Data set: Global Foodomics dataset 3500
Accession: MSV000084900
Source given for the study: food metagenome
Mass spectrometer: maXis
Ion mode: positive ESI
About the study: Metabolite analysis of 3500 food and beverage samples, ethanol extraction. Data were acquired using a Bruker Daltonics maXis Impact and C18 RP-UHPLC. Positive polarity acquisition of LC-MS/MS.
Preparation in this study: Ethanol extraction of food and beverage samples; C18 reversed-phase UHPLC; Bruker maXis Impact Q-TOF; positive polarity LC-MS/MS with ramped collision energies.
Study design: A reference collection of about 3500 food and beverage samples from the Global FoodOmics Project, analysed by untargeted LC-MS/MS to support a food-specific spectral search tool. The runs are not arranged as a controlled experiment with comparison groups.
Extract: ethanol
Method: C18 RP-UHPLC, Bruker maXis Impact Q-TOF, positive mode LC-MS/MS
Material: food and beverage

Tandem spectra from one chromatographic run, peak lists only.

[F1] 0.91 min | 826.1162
Masse 188.071 Int. 27
Masse 189.076 Int. 4
Masse 203.052 Int. 5
Masse 205.098 Int. 12
Masse 622.029 Int. 100
Masse 623.032 Int. 17
Masse 624.034 Int. 3
Masse 644.012 Int. 3

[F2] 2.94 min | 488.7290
Masse 120.082 Int. 100
Masse 121.086 Int. 7
Masse 158.092 Int. 5
Masse 169.098 Int. 4
Masse 173.058 Int. 5
Masse 175.119 Int. 9
Masse 177.103 Int. 16
Masse 191.120 Int. 5
Masse 205.096 Int. 5
Masse 219.112 Int. 5
Masse 230.156 Int. 4
Masse 255.147 Int. 32
Masse 256.147 Int. 4
Masse 272.173 Int. 13
Masse 276.135 Int. 10
Masse 288.083 Int. 10
Masse 326.185 Int. 4
Masse 343.210 Int. 27
Masse 344.207 Int. 5
Masse 359.121 Int. 6
Masse 458.236 Int. 14
Masse 459.242 Int. 6

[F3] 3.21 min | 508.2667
Masse 72.084 Int. 5
Masse 91.058 Int. 5
Masse 102.057 Int. 7
Masse 110.073 Int. 6
Masse 119.051 Int. 9
Masse 127.052 Int. 9
Masse 129.104 Int. 15
Masse 136.077 Int. 100
Masse 137.080 Int. 16
Masse 145.063 Int. 6
Masse 173.058 Int. 5
Masse 235.146 Int. 13
Masse 272.117 Int. 6
Masse 302.101 Int. 8

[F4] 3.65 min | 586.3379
Masse 72.083 Int. 9
Masse 86.098 Int. 28
Masse 129.102 Int. 7
Masse 147.115 Int. 12
Masse 157.135 Int. 99
Masse 158.138 Int. 11
Masse 171.150 Int. 24
Masse 185.130 Int. 100
Masse 185.165 Int. 9
Masse 186.132 Int. 11
Masse 213.160 Int. 7
Masse 230.079 Int. 8
Masse 246.182 Int. 14
Masse 284.198 Int. 28
Masse 287.099 Int. 8
Masse 396.116 Int. 14
Masse 413.142 Int. 9
Masse 414.128 Int. 8
Masse 416.287 Int. 9
Masse 431.153 Int. 7
Masse 527.213 Int. 8
Masse 560.339 Int. 10

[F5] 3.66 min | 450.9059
Masse 70.066 Int. 3
Masse 84.082 Int. 19
Masse 86.100 Int. 12
Masse 87.103 Int. 4
Masse 102.057 Int. 3
Masse 129.103 Int. 100
Masse 136.076 Int. 19
Masse 142.085 Int. 5
Masse 157.097 Int. 4
Masse 187.108 Int. 18
Masse 201.125 Int. 4
Masse 226.156 Int. 3
Masse 228.167 Int. 3
Masse 229.118 Int. 7
Masse 240.135 Int. 19
Masse 247.112 Int. 38
Masse 248.112 Int. 8
Masse 249.162 Int. 11
Masse 357.201 Int. 3
Masse 392.177 Int. 9

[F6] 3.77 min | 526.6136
Masse 70.068 Int. 9
Masse 84.083 Int. 20
Masse 86.099 Int. 39
Masse 110.074 Int. 8
Masse 120.082 Int. 16
Masse 129.103 Int. 100
Masse 130.108 Int. 7
Masse 136.076 Int. 21
Masse 147.076 Int. 7
Masse 153.103 Int. 20
Masse 187.107 Int. 34
Masse 195.113 Int. 8
Masse 199.182 Int. 19
Masse 201.107 Int. 22
Masse 229.099 Int. 13
Masse 235.118 Int. 11
Masse 240.137 Int. 13
Masse 249.159 Int. 8
Masse 342.192 Int. 7
Masse 361.155 Int. 25
Masse 468.231 Int. 7
Masse 489.248 Int. 9

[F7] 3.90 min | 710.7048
Masse 72.083 Int. 15
Masse 86.100 Int. 15
Masse 129.104 Int. 26
Masse 157.135 Int. 95
Masse 171.150 Int. 12
Masse 175.120 Int. 9
Masse 185.129 Int. 100
Masse 185.169 Int. 13
Masse 186.131 Int. 7
Masse 199.144 Int. 10
Masse 230.080 Int. 8
Masse 255.145 Int. 17
Masse 272.175 Int. 14
Masse 284.198 Int. 38
Masse 343.209 Int. 43
Masse 396.117 Int. 8
Masse 458.234 Int. 14
Masse 459.242 Int. 9
Masse 630.283 Int. 9
Masse 637.143 Int. 11
Masse 701.323 Int. 12
Masse 702.321 Int. 10

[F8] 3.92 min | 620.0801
Masse 287.948 Int. 4
Masse 289.943 Int. 5
Masse 290.929 Int. 4
Masse 331.955 Int. 8
Masse 351.962 Int. 7
Masse 352.946 Int. 3
Masse 353.956 Int. 4
Masse 373.965 Int. 3
Masse 393.972 Int. 17
Masse 395.965 Int. 4
Masse 413.977 Int. 15
Masse 415.973 Int. 15
Masse 416.962 Int. 3
Masse 455.988 Int. 18
Masse 457.984 Int. 5
Masse 475.995 Int. 22
Masse 477.991 Int. 39
Masse 478.986 Int. 5
Masse 540.007 Int. 100
Masse 541.010 Int. 9
Masse 558.017 Int. 36
Masse 559.019 Int. 4

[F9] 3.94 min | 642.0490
Masse 70.068 Int. 8
Masse 84.083 Int. 9
Masse 86.099 Int. 14
Masse 120.081 Int. 13
Masse 129.104 Int. 21
Masse 169.133 Int. 14
Masse 173.130 Int. 100
Masse 174.133 Int. 17
Masse 201.125 Int. 19
Masse 213.088 Int. 23
Masse 224.104 Int. 8
Masse 238.118 Int. 9
Masse 242.115 Int. 11
Masse 256.130 Int. 9
Masse 326.172 Int. 19
Masse 327.198 Int. 8
Masse 355.199 Int. 12
Masse 454.268 Int. 10
Masse 557.258 Int. 12
Masse 573.328 Int. 9
Masse 604.656 Int. 8
Masse 630.819 Int. 9

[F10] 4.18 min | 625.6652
Masse 289.945 Int. 3
Masse 331.955 Int. 5
Masse 351.962 Int. 2
Masse 393.972 Int. 6
Masse 413.976 Int. 4
Masse 415.975 Int. 3
Masse 455.988 Int. 5
Masse 475.997 Int. 6
Masse 476.996 Int. 2
Masse 477.992 Int. 10
Masse 478.994 Int. 3
Masse 540.005 Int. 18
Masse 541.009 Int. 8
Masse 558.014 Int. 7
Masse 559.019 Int. 3
Masse 622.029 Int. 100
Masse 623.033 Int. 76
Masse 624.034 Int. 13

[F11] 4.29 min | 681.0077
Masse 86.099 Int. 21
Masse 110.073 Int. 12
Masse 120.082 Int. 100
Masse 143.116 Int. 14
Masse 166.087 Int. 33
Masse 171.114 Int. 12
Masse 181.097 Int. 17
Masse 213.088 Int. 22
Masse 261.159 Int. 9
Masse 279.172 Int. 14
Masse 292.142 Int. 39
Masse 310.139 Int. 14
Masse 328.150 Int. 13
Masse 363.215 Int. 12
Masse 391.210 Int. 34
Masse 425.166 Int. 10
Masse 490.277 Int. 18
Masse 538.279 Int. 17
Masse 538.784 Int. 10
Masse 644.323 Int. 39
Masse 644.824 Int. 29
Masse 645.328 Int. 13

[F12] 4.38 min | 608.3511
Masse 72.083 Int. 30
Masse 157.111 Int. 25
Masse 159.091 Int. 23
Masse 159.115 Int. 37
Masse 187.107 Int. 29
Masse 201.123 Int. 27
Masse 211.157 Int. 29
Masse 213.089 Int. 54
Masse 215.104 Int. 20
Masse 239.150 Int. 32
Masse 256.178 Int. 35
Masse 312.153 Int. 20
Masse 328.198 Int. 28
Masse 340.198 Int. 24
Masse 345.226 Int. 26
Masse 417.726 Int. 61
Masse 418.234 Int. 26
Masse 444.295 Int. 53
Masse 454.280 Int. 100
Masse 455.287 Int. 29
Masse 545.337 Int. 88
Masse 546.348 Int. 24
